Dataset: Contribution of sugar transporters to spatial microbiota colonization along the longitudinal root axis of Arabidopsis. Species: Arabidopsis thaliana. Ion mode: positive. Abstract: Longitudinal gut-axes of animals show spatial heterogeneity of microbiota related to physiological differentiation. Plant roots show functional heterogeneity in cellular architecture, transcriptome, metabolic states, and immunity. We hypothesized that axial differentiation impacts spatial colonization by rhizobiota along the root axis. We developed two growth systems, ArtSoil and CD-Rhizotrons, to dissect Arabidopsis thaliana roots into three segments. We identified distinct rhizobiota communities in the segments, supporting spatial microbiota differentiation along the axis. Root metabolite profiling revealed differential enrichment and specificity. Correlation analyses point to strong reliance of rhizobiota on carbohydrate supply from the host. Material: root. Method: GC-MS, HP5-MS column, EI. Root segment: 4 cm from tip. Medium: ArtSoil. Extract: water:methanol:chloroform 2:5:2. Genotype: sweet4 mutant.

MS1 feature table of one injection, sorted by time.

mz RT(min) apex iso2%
98.0 10.60 1.7e3 -
141.0 10.61 1.8e3 -
146.1 10.62 3.5e3 -
187.1 10.63 2.5e3 -
350.1 10.64 6.5e3 -
351.1 10.64 2.6e3 -
141.0 10.70 1.8e3 -
255.0 10.72 5.7e3 19
173.0 10.77 3.5e3 -
172.0 10.77 3.1e3 -
191.0 10.77 2.4e3 -
103.0 10.77 5.0e3 -
155.1 10.78 1.6e4 6
179.0 10.79 4.4e3 13
211.0 10.79 4.2e3 13
253.0 10.79 2.1e3 -
206.0 10.82 5.1e3 -
352.1 10.82 2.2e3 -
142.0 10.82 6.3e3 -
283.1 10.82 3.1e3 17
337.1 10.82 2.6e3 15
113.0 10.82 2.1e3 -
100.0 10.83 2.4e3 -
103.0 10.87 4.9e3 -
173.0 10.87 4.2e3 -
262.1 10.88 4.2e3 -
172.0 10.88 2.5e3 -
325.0 10.89 5.8e3 -
399.0 10.89 1.5e4 28
221.1 10.89 1.2e4 15
417.0 10.89 1.0e4 13
207.0 10.89 6.5e3 -
385.0 10.89 3.6e3 23
383.9 10.89 2.1e3 -
250.9 10.89 2.0e3 -
505.1 10.89 8.5e3 17
383.0 10.89 4.8e3 -
249.0 10.89 2.3e3 -
208.0 10.89 1.8e3 -
271.1 10.90 5.8e3 15
85.1 10.91 9.4e3 -
71.1 10.91 1.2e4 -
113.1 10.91 4.0e3 -
70.1 10.91 3.1e3 -
98.0 10.91 2.2e3 -
99.1 10.91 4.2e3 -
132.0 10.92 2.5e3 -
131.0 10.92 1.2e4 -
101.0 10.92 1.6e4 -
117.0 10.92 1.2e4 -
171.0 10.92 1.0e4 22
72.1 10.92 6.9e3 -
143.0 10.92 6.5e3 27
305.1 10.92 4.3e3 -
203.0 10.92 3.1e3 -
135.0 10.92 3.1e3 -
84.0 10.92 2.4e3 -
119.0 10.92 2.4e3 -
61.0 10.92 1.7e3 -
307.1 10.93 1.7e4 14
265.1 10.93 1.5e4 14
217.0 10.93 1.2e4 -
263.1 10.93 1.1e4 -
306.1 10.93 8.0e3 -
319.0 10.93 6.6e3 15
218.0 10.93 3.8e3 -
115.0 10.93 2.5e3 -
155.1 10.93 2.5e3 -
219.0 10.93 2.2e3 -
118.0 10.93 2.1e3 -
204.0 10.93 2.0e3 -
151.0 10.93 1.8e3 -
116.0 10.93 2.7e3 -
205.0 10.93 1.8e3 -
209.0 10.95 2.0e3 -
129.0 10.96 4.0e3 -
123.1 10.99 2.2e3 -
97.1 10.99 4.4e3 -
81.0 10.99 1.8e3 -
99.1 11.00 4.3e3 -
85.1 11.00 3.2e3 -
175.1 11.01 3.1e3 -
174.1 11.02 1.3e4 -
200.0 11.02 2.3e3 -
86.0 11.02 2.1e3 -
145.0 11.02 1.8e3 -
146.0 11.02 3.1e3 -
102.0 11.02 1.8e3 -
161.1 11.03 7.8e3 9
101.0 11.03 6.2e3 -
128.0 11.03 4.8e3 -
243.1 11.03 8.6e3 14
115.0 11.03 8.3e3 -
103.0 11.03 8.0e3 22
100.0 11.03 7.4e3 -
191.0 11.03 2.5e3 -
141.0 11.03 2.0e3 -
83.0 11.03 1.9e3 -
88.0 11.03 2.8e3 -
111.0 11.03 2.6e3 -
